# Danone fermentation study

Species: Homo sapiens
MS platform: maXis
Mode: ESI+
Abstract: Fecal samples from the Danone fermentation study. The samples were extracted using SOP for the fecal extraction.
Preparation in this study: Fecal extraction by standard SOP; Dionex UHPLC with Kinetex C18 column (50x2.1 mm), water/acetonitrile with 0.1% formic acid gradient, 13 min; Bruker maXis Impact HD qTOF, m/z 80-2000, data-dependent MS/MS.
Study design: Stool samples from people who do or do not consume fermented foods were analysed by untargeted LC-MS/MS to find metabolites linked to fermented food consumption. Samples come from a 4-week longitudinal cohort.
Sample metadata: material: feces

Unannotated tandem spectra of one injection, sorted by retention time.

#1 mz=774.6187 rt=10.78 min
226.9531 : 13; 337.1032 : 12; 582.7298 : 12
706.6339 : 100; 707.6356 : 42; 708.6354 : 30
725.4924 : 10; 725.8237 : 13; 726.1649 : 11
728.6112 : 10; 770.9876 : 11; 771.3256 : 13
771.5111 : 10; 772.5392 : 13

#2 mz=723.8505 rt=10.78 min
87.0453 : 84; 117.0892 : 23; 175.1330 : 23
481.3147 : 15; 532.3787 : 14; 545.3739 : 13
598.3914 : 16; 685.4370 : 100; 686.4377 : 16
703.4374 : 17; 720.5952 : 14; 721.5164 : 54
721.8475 : 15

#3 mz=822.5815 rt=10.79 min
87.0428 : 23; 133.0894 : 18; 178.1234 : 17
337.1096 : 26; 353.9007 : 25; 685.4390 : 17
690.4917 : 17; 729.8419 : 19; 798.2097 : 21
819.9044 : 100; 820.2424 : 30; 820.5643 : 98
820.8994 : 37; 821.0526 : 23

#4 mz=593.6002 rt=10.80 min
132.9864 : 11; 135.1066 : 9; 258.8902 : 14
304.9967 : 10; 309.3250 : 13; 310.3126 : 100
311.3133 : 44; 327.3338 : 27; 365.1329 : 17
560.3755 : 9; 590.0715 : 10; 590.3489 : 13
591.3396 : 10; 593.6019 : 59

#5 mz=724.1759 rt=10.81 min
81.0314 : 30; 87.0448 : 55; 117.0893 : 19
175.1341 : 26; 186.1264 : 47; 229.1423 : 19
233.1754 : 18; 389.2601 : 14; 685.4427 : 100
686.4366 : 37; 720.4860 : 18; 721.4620 : 30
722.1874 : 21; 724.1814 : 61

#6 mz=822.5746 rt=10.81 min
87.0439 : 24; 226.9521 : 11; 313.1901 : 10
399.2351 : 9; 429.2773 : 9; 615.5837 : 11
819.0353 : 11; 819.4907 : 10; 819.9086 : 30
820.2320 : 22; 820.5673 : 69; 820.9243 : 12
821.0471 : 19; 822.5726 : 100

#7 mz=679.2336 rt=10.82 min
337.1069 : 55; 338.1060 : 12; 365.0646 : 5
365.1368 : 100; 366.1388 : 29; 675.9538 : 7
677.4142 : 24

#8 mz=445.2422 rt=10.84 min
90.9776 : 6; 209.0805 : 4; 226.9571 : 9
242.9320 : 5; 288.9618 : 3; 307.0184 : 4
312.9048 : 5; 329.1781 : 4; 343.1588 : 3
389.1927 : 5; 399.2280 : 10; 400.2513 : 6
443.3379 : 29; 445.2377 : 100

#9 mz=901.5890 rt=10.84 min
186.1232 : 5; 337.1078 : 8; 525.3542 : 9
559.5160 : 6; 612.4094 : 6; 879.0921 : 5
898.3127 : 9; 898.6442 : 12; 898.9716 : 8
899.0319 : 6; 899.2818 : 10; 899.6326 : 75
899.9624 : 100; 901.6013 : 45

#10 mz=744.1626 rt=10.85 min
157.1227 : 26; 175.1351 : 22; 206.1405 : 19
247.1705 : 24; 337.1030 : 27; 538.9822 : 24
716.5264 : 21; 725.5025 : 47; 727.2695 : 20
728.8637 : 20; 740.8668 : 21; 741.4957 : 48
742.5320 : 25; 744.1652 : 100

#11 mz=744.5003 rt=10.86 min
87.0458 : 12; 295.8705 : 13; 337.1073 : 20
353.9231 : 13; 719.4925 : 11; 724.8173 : 12
725.4998 : 27; 725.8309 : 39; 741.5273 : 11
742.1935 : 11; 742.4725 : 19; 742.5240 : 34
742.8482 : 42; 744.4972 : 100

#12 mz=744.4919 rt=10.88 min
81.0317 : 8; 87.0445 : 9; 115.0774 : 5
226.9511 : 6; 229.1476 : 8; 287.1812 : 7
313.1934 : 5; 337.1092 : 9; 725.4904 : 15
725.8315 : 18; 740.6054 : 5; 742.5090 : 23
742.8477 : 23; 744.4988 : 100

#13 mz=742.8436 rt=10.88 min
87.0447 : 39; 117.0922 : 29; 157.1227 : 23
200.1293 : 27; 226.9550 : 42; 319.2147 : 31
476.3421 : 22; 671.2802 : 22; 674.6049 : 25
676.6346 : 23; 739.4734 : 25; 739.5096 : 27
740.8642 : 22; 742.8503 : 100

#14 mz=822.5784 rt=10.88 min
226.9505 : 5; 325.2183 : 5; 615.5699 : 7
795.5439 : 4; 802.9118 : 5; 803.2294 : 5
818.5975 : 6; 818.8984 : 4; 819.9044 : 16
820.2272 : 10; 820.5554 : 19; 820.9213 : 17
821.0499 : 13; 822.5694 : 100

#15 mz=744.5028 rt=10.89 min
87.0447 : 14; 117.0883 : 8; 336.7310 : 7
615.5951 : 7; 676.6400 : 7; 707.0822 : 7
725.1488 : 11; 725.5007 : 12; 725.8280 : 15
741.4910 : 19; 742.5078 : 41; 742.5716 : 7
742.8504 : 29; 744.5011 : 100

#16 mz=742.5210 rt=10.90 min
87.0447 : 100; 99.0814 : 75; 200.1273 : 54
226.9510 : 80; 261.1753 : 43; 354.2347 : 43
374.7478 : 46; 723.9957 : 57; 738.5049 : 55
738.9996 : 78; 739.4691 : 66; 739.5325 : 73
740.5136 : 60; 740.8500 : 59

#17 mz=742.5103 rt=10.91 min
81.0305 : 43; 87.0453 : 100; 116.9900 : 26
117.0915 : 30; 226.9572 : 31; 229.1459 : 36
359.2130 : 40; 671.6302 : 34; 725.5002 : 43
729.5037 : 53; 738.9974 : 28; 739.2658 : 49
740.8474 : 28; 742.4999 : 73

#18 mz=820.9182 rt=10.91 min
101.0988 : 38; 175.1351 : 21; 186.1234 : 25
286.8600 : 27; 313.1959 : 21; 314.9637 : 19
337.1159 : 24; 389.2422 : 19; 457.2850 : 19
615.5752 : 28; 786.5074 : 20; 817.5790 : 20
818.9290 : 24; 820.9072 : 100

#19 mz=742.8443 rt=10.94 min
87.0444 : 72; 117.0904 : 19; 145.0828 : 18
200.1235 : 18; 233.1718 : 18; 296.1970 : 25
315.1960 : 20; 354.1950 : 18; 559.3658 : 18
729.1709 : 22; 739.5060 : 24; 740.8576 : 37
741.1763 : 30; 742.8391 : 100

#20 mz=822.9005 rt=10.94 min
158.9565 : 9; 337.1146 : 13; 554.8666 : 11
615.5824 : 13; 622.4080 : 11; 679.4498 : 13
764.5267 : 15; 768.5560 : 10; 819.9071 : 10
820.5664 : 59; 820.9116 : 42; 821.0517 : 24
821.2613 : 18; 822.9061 : 100

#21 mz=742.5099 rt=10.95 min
81.0315 : 34; 87.0443 : 76; 200.1201 : 15
226.9596 : 25; 229.1406 : 30; 255.1593 : 16
337.1089 : 22; 591.3638 : 11; 691.2415 : 13
730.1505 : 13; 738.7469 : 24; 739.2587 : 15
740.8658 : 14; 742.5035 : 100

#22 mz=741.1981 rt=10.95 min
81.0330 : 29; 87.0449 : 100; 145.0870 : 23
157.1259 : 39; 175.1337 : 30; 229.1421 : 28
257.1636 : 31; 287.1828 : 35; 414.2620 : 23
729.4943 : 24; 737.4565 : 31; 738.5365 : 53
739.2561 : 38; 739.4724 : 39

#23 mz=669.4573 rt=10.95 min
157.1201 : 29; 203.1265 : 22; 354.0827 : 19
430.2913 : 19; 533.3397 : 23; 614.2941 : 22
655.4767 : 29; 666.4521 : 19; 666.7641 : 33
666.9504 : 24; 667.0961 : 34; 667.3758 : 20
667.4501 : 85; 667.7962 : 100

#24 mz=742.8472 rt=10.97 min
81.0301 : 16; 87.0438 : 57; 117.0904 : 21
200.1266 : 15; 201.1297 : 11; 296.1906 : 15
311.9489 : 11; 315.2043 : 30; 338.1081 : 11
417.2688 : 12; 730.2441 : 14; 733.6996 : 13
741.1962 : 29; 742.8420 : 100

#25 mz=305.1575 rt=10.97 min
80.9475 : 2; 192.0617 : 2; 198.0938 : 2
212.2271 : 1; 248.9692 : 3; 250.1425 : 2
260.1981 : 2; 303.1016 : 2; 303.1437 : 3
303.2641 : 2; 305.1559 : 100

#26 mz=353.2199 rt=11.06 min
124.0861 : 24; 148.0873 : 10; 172.0869 : 5
230.1390 : 100; 231.1450 : 11; 255.1506 : 4
353.2150 : 7

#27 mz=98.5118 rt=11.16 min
77.9989 : 7; 87.0044 : 100; 88.0033 : 4
90.9467 : 6; 95.0132 : 5; 96.0098 : 90
97.0112 : 13

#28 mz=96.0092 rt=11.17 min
74.9482 : 7; 86.0067 : 13; 87.0044 : 100
89.0016 : 7; 96.0089 : 74

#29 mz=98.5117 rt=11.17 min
77.9996 : 6; 80.9725 : 6; 86.0088 : 7
87.0036 : 100; 88.0052 : 7; 90.9455 : 8
95.0143 : 6; 95.9850 : 4; 96.0090 : 98
97.0113 : 15

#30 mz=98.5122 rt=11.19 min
77.9994 : 7; 87.0042 : 100; 90.9479 : 15
95.9890 : 5; 96.0093 : 77; 97.0109 : 12

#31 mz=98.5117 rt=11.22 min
78.0013 : 4; 86.0079 : 5; 87.0041 : 100
88.0029 : 6; 90.9462 : 8; 96.0092 : 97
97.0108 : 11

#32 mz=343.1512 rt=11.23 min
105.0329 : 23; 149.0597 : 8; 163.0761 : 100
226.9078 : 4; 256.8927 : 4; 286.8686 : 5
287.8639 : 6; 296.8710 : 11; 306.8637 : 6
314.8849 : 4; 315.3610 : 5; 318.8910 : 4
340.8283 : 7

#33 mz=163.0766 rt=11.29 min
84.9586 : 9; 92.9474 : 7; 97.9706 : 7
101.0937 : 5; 105.0338 : 52; 114.9560 : 5
117.9790 : 11; 118.9310 : 5; 121.9513 : 4
126.9610 : 5; 131.9790 : 8; 132.9535 : 5
144.0618 : 4; 163.0756 : 100

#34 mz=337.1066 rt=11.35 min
98.9832 : 7; 242.8644 : 1; 250.8703 : 2
280.8685 : 1; 287.8931 : 1; 310.8768 : 1
311.8472 : 1; 312.8339 : 2; 314.8777 : 2
319.8792 : 1; 330.8470 : 16; 332.8562 : 1
335.1704 : 2; 337.1051 : 100

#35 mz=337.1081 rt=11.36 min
98.9863 : 4; 169.9126 : 1; 267.8884 : 1
274.8654 : 1; 287.8816 : 2; 294.8311 : 1
302.8206 : 1; 312.8371 : 4; 312.9086 : 1
314.8733 : 1; 324.2813 : 1; 330.8479 : 12
333.9050 : 1; 337.1046 : 100

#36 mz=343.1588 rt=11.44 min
105.0333 : 12; 149.0618 : 5; 163.0748 : 100
164.0783 : 13

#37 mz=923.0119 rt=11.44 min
247.9318 : 19; 321.9321 : 11; 341.9370 : 8
433.9430 : 10; 453.9463 : 8; 454.9321 : 6
543.9628 : 7; 545.9597 : 6; 565.9612 : 15
677.9787 : 39; 678.9786 : 10; 789.9875 : 50
790.9918 : 10; 923.0098 : 100

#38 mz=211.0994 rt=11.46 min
81.0706 : 5; 104.9665 : 6; 105.0336 : 26
106.0353 : 7; 149.0614 : 100; 150.0724 : 9
159.9699 : 7; 170.1127 : 5; 175.0959 : 11
182.9173 : 7; 188.9264 : 21; 195.1036 : 6
197.0149 : 6; 206.9374 : 7

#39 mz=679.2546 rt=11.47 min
265.1364 : 7; 337.1075 : 32; 338.1076 : 10
339.1116 : 9; 365.1368 : 100; 366.1342 : 19
415.8625 : 9; 571.8211 : 12; 602.8055 : 7
617.7143 : 8; 623.8670 : 8; 627.8147 : 8
633.1979 : 8; 641.8530 : 8

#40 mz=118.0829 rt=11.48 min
76.9322 : 9; 118.0850 : 100

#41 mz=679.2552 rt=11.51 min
200.9355 : 6; 296.8658 : 6; 337.1010 : 45
338.1026 : 13; 365.1371 : 100; 366.1441 : 17
384.7754 : 7; 386.8042 : 9; 412.8185 : 6
479.7284 : 7; 551.1703 : 6; 580.7792 : 10
634.2161 : 6; 651.0782 : 7

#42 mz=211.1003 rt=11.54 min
89.0588 : 6; 105.0327 : 25; 125.9934 : 12
149.0588 : 100; 150.0397 : 10; 169.1236 : 6
187.9169 : 6; 188.1203 : 9; 193.9287 : 6
195.9628 : 9; 200.0410 : 8; 202.8885 : 7
204.9781 : 8; 206.0361 : 7

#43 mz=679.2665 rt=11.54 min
105.0315 : 7; 204.0877 : 8; 337.1062 : 54
365.1342 : 100; 366.1297 : 16; 420.7472 : 9
482.7406 : 7; 539.2120 : 6; 597.7115 : 9
626.4608 : 7; 626.7173 : 11; 632.8981 : 7
638.2806 : 8; 638.9030 : 8

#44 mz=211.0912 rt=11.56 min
84.9611 : 8; 105.0324 : 40; 106.0324 : 8
145.0507 : 11; 148.0452 : 7; 149.0291 : 10
149.0600 : 100; 150.0656 : 14; 170.9186 : 13
188.9256 : 13; 193.7752 : 9; 193.9245 : 7
195.1198 : 8; 204.9673 : 8

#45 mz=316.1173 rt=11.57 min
105.0335 : 10; 149.0597 : 100; 150.0630 : 10

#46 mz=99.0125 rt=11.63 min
77.9996 : 16; 80.9748 : 9; 87.0055 : 100
96.0092 : 51; 97.0094 : 23; 99.0109 : 7

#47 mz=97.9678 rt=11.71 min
78.0015 : 21; 87.0073 : 44; 96.0099 : 100
97.9677 : 15

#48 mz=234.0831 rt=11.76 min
105.0322 : 100; 136.9307 : 27; 150.9824 : 26
164.9798 : 26; 168.9139 : 40; 169.9080 : 27
184.9291 : 34; 188.9259 : 54; 208.9381 : 30
209.9286 : 29; 210.9349 : 27; 211.9414 : 79
214.1017 : 31; 231.0033 : 29

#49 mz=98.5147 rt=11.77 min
87.0041 : 100; 90.9465 : 7; 95.9883 : 10
96.0091 : 76

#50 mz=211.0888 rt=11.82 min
83.0470 : 8; 105.0327 : 20; 149.0598 : 100
150.0571 : 5; 170.9070 : 11; 172.9429 : 15
176.9637 : 7; 188.9235 : 5; 193.0312 : 7
197.0149 : 5; 201.9263 : 9; 205.9429 : 9

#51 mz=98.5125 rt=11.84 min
80.9705 : 9; 87.0046 : 100; 95.9830 : 7
96.0082 : 62; 97.0102 : 12

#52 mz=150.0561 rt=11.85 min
77.0368 : 21; 95.0459 : 12; 105.0343 : 100
106.0217 : 11; 106.0406 : 12; 133.0655 : 9

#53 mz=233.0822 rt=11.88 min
98.9848 : 24; 105.0311 : 100; 113.9693 : 28
121.1048 : 26; 157.0514 : 25; 160.9927 : 27
170.9158 : 45; 171.9326 : 28; 188.9793 : 21
202.7816 : 31; 209.9439 : 24; 211.9595 : 33
213.9193 : 22; 229.9119 : 37

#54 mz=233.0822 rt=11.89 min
105.0312 : 9; 105.0459 : 8; 162.9077 : 8
170.9124 : 8; 173.0824 : 8; 176.9788 : 10
193.9373 : 16; 197.0155 : 11; 209.0694 : 10
210.9301 : 7; 211.9375 : 7; 215.0195 : 13
229.8990 : 11; 233.0783 : 100

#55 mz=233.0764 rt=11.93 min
105.0351 : 8; 170.9188 : 5; 178.9884 : 5
188.9238 : 6; 197.0137 : 13; 201.9227 : 8
205.9404 : 5; 205.9861 : 8; 209.2680 : 8
210.9351 : 5; 211.9374 : 20; 215.0223 : 23
228.0588 : 9; 233.0787 : 100

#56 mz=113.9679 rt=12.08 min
90.0024 : 5; 90.9471 : 100; 98.0660 : 5
100.9433 : 17; 108.9573 : 25

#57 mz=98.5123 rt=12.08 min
87.0059 : 96; 90.9460 : 45; 96.0100 : 100

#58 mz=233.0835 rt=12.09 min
105.0335 : 30; 151.0777 : 24; 158.9278 : 23
187.9262 : 28; 192.9783 : 24; 193.9304 : 30
197.0134 : 100; 209.0646 : 86; 211.9407 : 63
215.0239 : 75; 216.0841 : 27; 217.9340 : 34
218.0683 : 34; 229.0456 : 32

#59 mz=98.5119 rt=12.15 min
87.0036 : 86; 90.9530 : 26; 96.0093 : 100

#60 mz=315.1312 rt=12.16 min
105.0330 : 11; 149.0596 : 100; 150.0633 : 10

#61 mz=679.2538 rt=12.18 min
337.0657 : 6; 337.1018 : 37; 338.0976 : 7
365.1354 : 100; 366.1346 : 13; 499.9697 : 4
575.0404 : 5

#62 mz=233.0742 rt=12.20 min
105.0328 : 100; 142.0175 : 24; 169.1175 : 24
170.9903 : 24; 177.9375 : 26; 183.8216 : 33
188.9185 : 27; 193.9377 : 31; 209.0693 : 40
210.0680 : 46; 211.0005 : 29; 211.9359 : 29
214.9306 : 32; 219.0748 : 27

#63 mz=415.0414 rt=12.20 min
83.0477 : 8; 105.0288 : 12; 107.0848 : 10
149.0589 : 100; 150.0646 : 10; 239.0021 : 10
257.0114 : 13; 282.9901 : 11; 287.0028 : 10
329.8259 : 9; 378.3150 : 9; 389.2549 : 10
399.9843 : 10; 415.0439 : 51

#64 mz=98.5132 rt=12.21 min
80.9755 : 6; 87.0040 : 100; 88.0083 : 9
96.0098 : 68

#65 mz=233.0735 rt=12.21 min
105.0319 : 12; 153.0896 : 6; 170.9080 : 7
180.9356 : 6; 192.9718 : 7; 197.0122 : 10
209.0627 : 13; 209.9311 : 7; 211.9405 : 10
215.9342 : 8; 218.0734 : 15; 219.9780 : 8
223.9007 : 9; 233.0773 : 100

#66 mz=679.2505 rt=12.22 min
337.1032 : 56; 338.1078 : 12; 365.0113 : 5
365.0820 : 4; 365.1368 : 100; 366.1411 : 20

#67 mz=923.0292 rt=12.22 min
175.9893 : 19; 229.9226 : 14; 247.9304 : 27
250.9127 : 16; 321.9286 : 40; 341.9383 : 22
453.9459 : 13; 454.9424 : 12; 545.9597 : 23
565.9578 : 25; 677.9762 : 60; 678.9655 : 16
789.9865 : 100; 790.9876 : 17

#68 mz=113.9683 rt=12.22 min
90.0006 : 5; 90.9480 : 70; 91.9476 : 5
100.9435 : 11; 108.9588 : 23; 113.9644 : 100

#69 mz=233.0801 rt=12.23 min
105.0350 : 37; 123.9696 : 7; 170.9152 : 8
171.1391 : 9; 201.9292 : 7; 204.7761 : 10
208.9389 : 6; 208.9716 : 5; 209.0689 : 6
210.9339 : 7; 211.9427 : 5; 214.9980 : 6
218.0794 : 7; 233.0782 : 100

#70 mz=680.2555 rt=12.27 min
216.8649 : 4; 227.2466 : 5; 337.1077 : 50
338.1106 : 15; 365.1343 : 100; 366.1450 : 25
367.1375 : 5; 473.8880 : 4; 542.6815 : 4
552.6149 : 5; 578.1724 : 4; 586.5359 : 4
647.5833 : 4

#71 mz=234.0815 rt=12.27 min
105.0365 : 71; 106.0360 : 27; 132.8986 : 28
178.9024 : 25; 188.9263 : 28; 189.0404 : 26
192.9948 : 44; 209.9491 : 25; 210.9368 : 34
211.9399 : 100; 215.0321 : 33; 225.0212 : 28
228.7599 : 46; 229.9513 : 58

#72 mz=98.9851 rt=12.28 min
86.9892 : 6; 87.0042 : 37; 90.9473 : 9
96.0094 : 26; 98.9848 : 100

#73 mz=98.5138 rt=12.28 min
87.0055 : 71; 88.0233 : 13; 96.0089 : 100

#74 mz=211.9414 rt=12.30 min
77.0398 : 7; 81.0685 : 7; 89.0623 : 6
105.0329 : 33; 106.0350 : 7; 110.0860 : 13
127.9669 : 6; 143.9925 : 5; 149.0595 : 100
160.9164 : 7; 162.0063 : 7; 175.1469 : 6
199.0385 : 6; 211.9447 : 31

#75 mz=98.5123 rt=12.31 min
80.9711 : 4; 87.0043 : 48; 95.0140 : 6
96.0100 : 100; 97.0083 : 9

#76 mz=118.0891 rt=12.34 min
105.5157 : 9; 118.0857 : 100

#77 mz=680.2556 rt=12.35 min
149.0591 : 6; 287.7585 : 6; 337.1042 : 46
338.1062 : 5; 339.1056 : 6; 365.1360 : 100
366.1319 : 18; 367.1324 : 4; 466.7213 : 5
472.9581 : 4; 498.0241 : 4; 542.9453 : 5
633.6949 : 4; 644.9609 : 4

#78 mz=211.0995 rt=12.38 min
89.0624 : 9; 95.0389 : 9; 105.0325 : 22
106.0389 : 5; 149.0275 : 8; 149.0599 : 100
150.0667 : 10; 175.1054 : 6; 178.9206 : 8
184.1221 : 11; 188.9250 : 6; 193.9319 : 7
198.1189 : 7; 207.8868 : 8

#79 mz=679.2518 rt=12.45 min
309.8335 : 4; 337.1044 : 51; 338.1082 : 5
365.0794 : 6; 365.1359 : 100; 366.1393 : 30
403.2596 : 4; 609.3364 : 4; 632.9203 : 4
669.7123 : 4

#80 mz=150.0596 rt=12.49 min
93.0559 : 13; 95.0525 : 13; 105.0330 : 100
106.0376 : 26; 107.0739 : 12; 118.0332 : 11
131.9713 : 11; 132.0051 : 18; 134.9805 : 19
140.9493 : 9; 150.0619 : 97

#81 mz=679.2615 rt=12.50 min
283.0038 : 5; 296.8654 : 4; 337.1057 : 76
338.1123 : 12; 365.0820 : 8; 365.1325 : 100
366.1408 : 19; 452.7726 : 5; 554.4725 : 5
585.8201 : 5; 599.3027 : 5; 637.4995 : 4

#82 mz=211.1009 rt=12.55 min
84.9614 : 5; 105.0185 : 12; 105.0318 : 30
143.9930 : 9; 149.0319 : 9; 149.0607 : 100
150.0652 : 17; 160.9890 : 9; 170.9202 : 9
176.9872 : 14; 178.9916 : 8; 184.9446 : 7
197.0124 : 7; 199.0456 : 6

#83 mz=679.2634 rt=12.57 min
105.0314 : 5; 149.0605 : 8; 337.0153 : 5
337.1027 : 39; 338.1084 : 18; 358.1877 : 5
365.1352 : 100; 366.1101 : 6; 366.1444 : 12
516.3401 : 6

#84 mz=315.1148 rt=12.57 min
105.0338 : 12; 149.0595 : 100; 150.0623 : 11

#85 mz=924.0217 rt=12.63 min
247.9332 : 5; 677.9722 : 8; 789.9926 : 10
922.0107 : 100

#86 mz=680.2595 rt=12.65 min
252.9185 : 5; 337.1049 : 61; 338.1080 : 12
364.3998 : 5; 365.1359 : 100; 366.1371 : 12
367.1414 : 12; 460.6942 : 6

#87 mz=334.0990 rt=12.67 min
105.0346 : 13; 149.0602 : 100; 150.0620 : 15
334.0964 : 6

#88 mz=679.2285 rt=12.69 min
243.0930 : 6; 337.1048 : 47; 338.1141 : 23
339.1227 : 4; 365.1356 : 100; 366.1374 : 21
367.1398 : 6; 390.0837 : 4; 441.0988 : 4
494.1444 : 4; 534.7310 : 4; 568.6533 : 4
676.9850 : 6

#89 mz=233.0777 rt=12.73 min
105.0334 : 30; 106.0388 : 6; 150.9590 : 5
160.9917 : 8; 179.0031 : 5; 181.9312 : 5
186.9360 : 5; 188.9260 : 13; 190.9635 : 9
193.9333 : 8; 197.0113 : 14; 215.0222 : 9
219.9243 : 6; 233.0809 : 100

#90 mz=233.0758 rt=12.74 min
77.0401 : 4; 105.0320 : 12; 109.1021 : 4
162.9849 : 3; 179.0080 : 4; 181.9655 : 4
192.0180 : 3; 195.0141 : 3; 197.0094 : 6
209.0666 : 10; 218.0708 : 8; 221.0509 : 4
227.9676 : 3; 233.0797 : 100

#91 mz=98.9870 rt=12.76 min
78.9993 : 8; 80.9763 : 7; 87.0046 : 15
96.0079 : 35; 98.9840 : 100
